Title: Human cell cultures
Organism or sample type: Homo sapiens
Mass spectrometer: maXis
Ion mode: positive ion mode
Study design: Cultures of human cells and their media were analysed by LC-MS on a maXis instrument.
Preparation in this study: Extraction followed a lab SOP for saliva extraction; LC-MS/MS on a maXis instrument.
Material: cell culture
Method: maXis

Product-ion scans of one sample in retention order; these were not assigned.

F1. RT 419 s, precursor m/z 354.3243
> 354.322 (35)
> 338.330 (22)
> 333.317 (21)
> 331.303 (47)
> 309.123 (17)
> 265.273 (33)
> 196.066 (21)
> 184.076 (100)
> 177.163 (16)
> 86.105 (20)

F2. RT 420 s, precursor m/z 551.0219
> 538.009 (33)
> 537.008 (42)
> 532.394 (28)
> 527.995 (100)
> 521.979 (29)
> 512.348 (31)
> 265.137 (31)
> 189.135 (26)
> 188.986 (25)
> 184.072 (50)

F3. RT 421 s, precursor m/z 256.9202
> 255.224 (26)
> 239.241 (17)
> 235.893 (26)
> 234.965 (29)
> 233.904 (100)
> 215.890 (41)
> 199.057 (24)
> 190.001 (24)
> 166.059 (24)
> 83.023 (23)

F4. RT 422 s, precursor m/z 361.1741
> 361.173 (100)
> 265.067 (19)
> 264.260 (19)
> 236.031 (20)
> 231.063 (19)
> 223.026 (27)
> 217.042 (40)
> 175.989 (20)
> 174.994 (35)
> 140.987 (31)

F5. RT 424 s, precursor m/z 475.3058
> 458.170 (21)
> 445.785 (17)
> 420.234 (24)
> 419.232 (100)
> 384.238 (21)
> 363.175 (65)
> 307.108 (81)
> 251.044 (31)
> 233.028 (17)
> 181.029 (23)

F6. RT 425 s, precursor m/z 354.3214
> 350.353 (39)
> 333.290 (50)
> 332.302 (51)
> 331.300 (67)
> 313.289 (50)
> 264.270 (90)
> 251.127 (32)
> 185.077 (45)
> 184.077 (100)
> 183.131 (32)

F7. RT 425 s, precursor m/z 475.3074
> 450.297 (16)
> 420.231 (22)
> 419.231 (42)
> 363.178 (100)
> 340.288 (17)
> 308.109 (27)
> 307.103 (62)
> 251.045 (31)
> 232.831 (16)
> 93.071 (16)

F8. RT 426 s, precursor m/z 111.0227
> 109.024 (14)
> 97.015 (100)
> 95.021 (41)
> 88.002 (75)

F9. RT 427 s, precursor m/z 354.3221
> 354.320 (100)
> 331.294 (54)
> 265.282 (22)
> 228.095 (22)
> 203.937 (27)
> 184.071 (62)
> 159.094 (18)
> 131.091 (26)
> 113.081 (21)
> 99.064 (27)

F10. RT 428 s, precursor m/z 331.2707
> 313.256 (96)
> 265.212 (59)
> 261.184 (70)
> 209.156 (57)
> 189.162 (75)
> 161.134 (100)
> 145.103 (76)
> 133.110 (55)
> 122.112 (59)
> 109.104 (79)

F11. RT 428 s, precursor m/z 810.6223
> 808.591 (16)
> 808.496 (4)
> 185.080 (4)
> 184.076 (100)

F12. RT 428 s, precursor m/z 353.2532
> 353.250 (100)
> 331.288 (22)
> 291.915 (19)
> 269.086 (20)
> 265.265 (20)
> 264.261 (48)
> 256.270 (23)
> 184.072 (81)
> 170.176 (18)
> 123.072 (22)

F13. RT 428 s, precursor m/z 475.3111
> 473.252 (13)
> 430.309 (12)
> 419.238 (100)
> 363.175 (44)
> 353.994 (12)
> 309.107 (20)
> 308.129 (20)
> 307.111 (68)
> 252.047 (17)
> 251.047 (73)

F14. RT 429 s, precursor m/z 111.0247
> 100.957 (50)
> 98.013 (81)
> 97.013 (100)
> 92.952 (40)

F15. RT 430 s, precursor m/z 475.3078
> 475.301 (18)
> 420.237 (12)
> 419.236 (62)
> 363.172 (37)
> 363.117 (12)
> 307.108 (48)
> 293.917 (17)
> 252.056 (13)
> 251.046 (100)
> 87.058 (12)

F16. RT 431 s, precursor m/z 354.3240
> 332.299 (27)
> 331.305 (100)
> 312.792 (28)
> 264.289 (21)
> 262.252 (19)
> 184.077 (100)
> 181.087 (23)
> 174.057 (24)
> 123.118 (25)
> 99.063 (21)

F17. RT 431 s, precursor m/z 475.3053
> 420.241 (36)
> 419.235 (100)
> 363.169 (53)
> 310.224 (28)
> 308.118 (45)
> 307.106 (68)
> 253.059 (26)
> 251.045 (95)
> 163.013 (31)
> 148.050 (29)

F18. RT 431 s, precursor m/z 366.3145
> 330.828 (9)
> 303.066 (14)
> 265.272 (17)
> 264.274 (59)
> 262.260 (10)
> 247.255 (10)
> 241.201 (14)
> 196.978 (16)
> 186.087 (10)
> 184.073 (100)

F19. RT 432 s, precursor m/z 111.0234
> 109.023 (47)
> 107.011 (36)
> 100.904 (14)
> 100.018 (100)
> 98.969 (23)
> 98.954 (40)
> 97.013 (67)
> 89.009 (59)
> 88.004 (95)

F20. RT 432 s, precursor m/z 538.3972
> 497.280 (21)
> 404.350 (16)
> 398.968 (17)
> 389.741 (17)
> 259.010 (24)
> 258.112 (20)
> 185.071 (22)
> 184.072 (100)
> 153.995 (19)
> 104.106 (22)

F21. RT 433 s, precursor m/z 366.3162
> 345.170 (17)
> 306.051 (16)
> 305.667 (20)
> 284.292 (14)
> 265.265 (14)
> 264.269 (41)
> 262.253 (72)
> 235.099 (21)
> 185.013 (15)
> 184.075 (100)

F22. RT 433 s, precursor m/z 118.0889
> 118.087 (100)

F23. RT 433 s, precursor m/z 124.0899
> 124.144 (22)
> 124.089 (100)
> 124.040 (12)
> 123.118 (12)
> 123.097 (12)

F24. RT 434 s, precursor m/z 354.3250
> 351.840 (17)
> 349.300 (17)
> 332.303 (38)
> 331.300 (100)
> 299.160 (17)
> 275.106 (14)
> 264.271 (48)
> 261.271 (12)
> 194.088 (20)
> 184.072 (25)

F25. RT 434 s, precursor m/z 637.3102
> 637.310 (100)
> 582.254 (11)
> 581.246 (47)
> 526.194 (9)
> 525.184 (11)
> 469.133 (5)
> 395.120 (6)
> 393.087 (15)
> 337.022 (25)
> 175.017 (6)

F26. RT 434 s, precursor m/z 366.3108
> 321.762 (8)
> 301.072 (7)
> 284.301 (10)
> 265.267 (8)
> 264.275 (36)
> 262.259 (14)
> 248.014 (10)
> 184.073 (100)
> 157.082 (8)
> 107.084 (9)

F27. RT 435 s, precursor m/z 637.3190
> 582.253 (42)
> 581.245 (100)
> 527.197 (19)
> 525.212 (27)
> 470.121 (25)
> 458.524 (23)
> 394.089 (19)
> 393.122 (19)
> 337.030 (40)
> 244.159 (23)

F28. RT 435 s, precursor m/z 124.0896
> 124.087 (100)
> 88.930 (20)

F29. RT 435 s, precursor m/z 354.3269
> 354.322 (40)
> 349.316 (24)
> 331.301 (100)
> 314.291 (22)
> 265.281 (23)
> 264.266 (22)
> 184.077 (52)
> 177.074 (22)
> 147.084 (22)
> 95.082 (32)

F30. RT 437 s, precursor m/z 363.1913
> 265.074 (100)
> 262.258 (83)
> 253.081 (57)
> 231.089 (94)
> 229.041 (61)
> 213.060 (69)
> 189.009 (61)
> 167.064 (66)
> 167.010 (61)
> 100.116 (56)

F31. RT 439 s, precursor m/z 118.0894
> 118.295 (4)
> 118.087 (100)

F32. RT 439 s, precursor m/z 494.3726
> 494.365 (100)
> 475.305 (22)
> 389.676 (23)
> 384.877 (24)
> 368.154 (24)
> 356.790 (25)
> 322.354 (41)
> 238.075 (21)
> 121.067 (29)
> 101.063 (23)

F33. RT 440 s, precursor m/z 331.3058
> 331.303 (100)
> 329.185 (13)
> 313.294 (4)
> 282.827 (14)
> 271.111 (13)
> 248.996 (16)
> 150.098 (17)
> 129.091 (16)
> 117.063 (23)

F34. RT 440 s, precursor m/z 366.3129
> 357.810 (36)
> 357.294 (28)
> 276.036 (23)
> 267.230 (33)
> 264.269 (100)
> 262.251 (39)
> 245.171 (28)
> 185.074 (41)
> 184.074 (92)
> 141.164 (26)

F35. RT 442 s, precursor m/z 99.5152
> 98.007 (100)
> 97.460 (84)

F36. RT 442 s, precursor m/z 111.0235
> 109.025 (32)
> 107.015 (26)
> 106.018 (31)
> 100.014 (100)
> 98.969 (7)
> 98.906 (16)
> 97.014 (31)
> 92.944 (30)
> 88.006 (30)

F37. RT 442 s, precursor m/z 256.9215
> 251.912 (100)
> 235.901 (59)
> 235.872 (55)
> 233.894 (70)
> 215.887 (45)
> 202.868 (46)
> 197.108 (60)
> 189.878 (57)
> 116.974 (48)
> 99.125 (55)

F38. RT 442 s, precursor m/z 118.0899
> 118.362 (7)
> 118.089 (100)
> 118.021 (8)
> 117.963 (15)

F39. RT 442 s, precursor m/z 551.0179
> 539.483 (54)
> 538.006 (53)
> 536.990 (83)
> 488.706 (47)
> 371.105 (100)
> 355.074 (63)
> 285.015 (78)
> 266.996 (53)
> 223.070 (79)
> 167.936 (45)

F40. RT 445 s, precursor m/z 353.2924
> 353.296 (26)
> 332.304 (26)
> 331.305 (76)
> 330.830 (23)
> 309.125 (23)
> 273.084 (30)
> 256.262 (23)
> 184.072 (100)
> 136.074 (21)
> 115.964 (29)

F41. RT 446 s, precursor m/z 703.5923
> 696.730 (4)
> 660.438 (4)
> 419.419 (4)
> 367.950 (4)
> 282.061 (4)
> 278.995 (5)
> 239.142 (4)
> 185.119 (7)
> 185.075 (17)
> 184.074 (100)

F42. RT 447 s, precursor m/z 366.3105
> 364.293 (13)
> 349.411 (6)
> 265.275 (12)
> 264.267 (41)
> 263.261 (12)
> 262.255 (14)
> 185.075 (19)
> 184.073 (100)
> 142.935 (15)
> 100.116 (17)

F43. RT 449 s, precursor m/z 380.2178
> 357.191 (79)
> 340.192 (57)
> 339.880 (25)
> 339.178 (100)
> 337.180 (29)
> 217.036 (43)
> 215.032 (26)
> 195.068 (29)
> 185.009 (36)
> 184.076 (38)

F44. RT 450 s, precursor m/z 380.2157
> 359.185 (44)
> 358.194 (28)
> 357.189 (100)
> 341.179 (55)
> 339.186 (77)
> 203.018 (31)
> 199.027 (24)
> 189.009 (28)
> 185.009 (35)
> 170.997 (24)

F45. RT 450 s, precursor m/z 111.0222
> 108.519 (35)
> 100.508 (28)
> 99.513 (100)
> 88.504 (44)

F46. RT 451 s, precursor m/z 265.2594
> 247.240 (100)
> 226.027 (53)
> 219.205 (54)
> 203.864 (46)
> 173.132 (74)
> 149.026 (90)
> 145.949 (66)
> 142.996 (44)
> 137.128 (64)
> 126.971 (62)

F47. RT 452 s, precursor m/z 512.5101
> 512.503 (100)
> 449.374 (19)
> 408.829 (27)
> 357.077 (17)
> 346.114 (33)
> 284.264 (20)
> 274.269 (16)
> 256.258 (36)
> 212.230 (21)
> 158.081 (17)

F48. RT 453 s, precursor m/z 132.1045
> 132.105 (100)
> 117.528 (17)
> 99.513 (20)
> 90.507 (20)
> 86.539 (4)
> 86.097 (18)

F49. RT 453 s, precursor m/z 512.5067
> 512.505 (100)
> 510.347 (17)
> 315.185 (16)
> 311.297 (20)
> 284.270 (29)
> 283.263 (20)
> 268.920 (16)
> 257.273 (20)
> 256.262 (45)
> 181.036 (17)

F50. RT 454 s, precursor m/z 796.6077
> 794.605 (8)
> 792.608 (7)
> 792.574 (8)
> 494.220 (4)
> 433.443 (4)
> 419.267 (5)
> 186.079 (4)
> 185.083 (7)
> 184.072 (100)
> 125.000 (7)

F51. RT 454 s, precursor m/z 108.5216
> 108.519 (15)
> 99.514 (100)
> 98.018 (16)
> 90.778 (3)
> 90.510 (18)
> 90.485 (4)

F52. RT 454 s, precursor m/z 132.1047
> 132.103 (100)
> 109.516 (13)
> 100.114 (3)
> 99.681 (3)
> 86.769 (5)
> 86.099 (46)

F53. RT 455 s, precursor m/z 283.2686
> 279.905 (37)
> 247.250 (100)
> 240.911 (39)
> 240.224 (45)
> 233.906 (44)
> 233.876 (40)
> 215.882 (37)
> 210.885 (35)
> 193.113 (34)
> 171.139 (33)

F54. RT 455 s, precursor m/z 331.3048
> 331.301 (100)
> 329.166 (15)
> 272.830 (21)
> 264.987 (24)
> 256.026 (15)
> 237.891 (24)
> 149.116 (15)
> 77.004 (16)

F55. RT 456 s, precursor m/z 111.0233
> 111.019 (69)
> 109.024 (49)
> 108.014 (46)
> 107.014 (51)
> 106.017 (44)
> 100.015 (30)
> 97.011 (100)
> 89.002 (61)
> 88.006 (66)
> 78.999 (57)

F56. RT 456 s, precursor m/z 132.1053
> 132.103 (100)
> 96.941 (20)
> 86.097 (74)

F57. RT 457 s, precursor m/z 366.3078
> 357.300 (14)
> 334.709 (12)
> 272.249 (12)
> 264.269 (35)
> 245.231 (16)
> 213.026 (11)
> 185.070 (11)
> 184.070 (100)
> 165.019 (12)
> 121.103 (10)

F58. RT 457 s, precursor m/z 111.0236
> 109.018 (73)
> 101.028 (25)
> 100.015 (32)
> 98.963 (29)
> 98.009 (30)
> 98.003 (23)
> 93.004 (23)
> 88.007 (100)

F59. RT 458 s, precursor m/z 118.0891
> 118.121 (7)
> 118.089 (100)
> 117.979 (19)
> 117.961 (19)

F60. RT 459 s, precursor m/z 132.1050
> 132.104 (100)
> 120.023 (6)
> 87.098 (13)
> 86.921 (6)
> 86.098 (52)
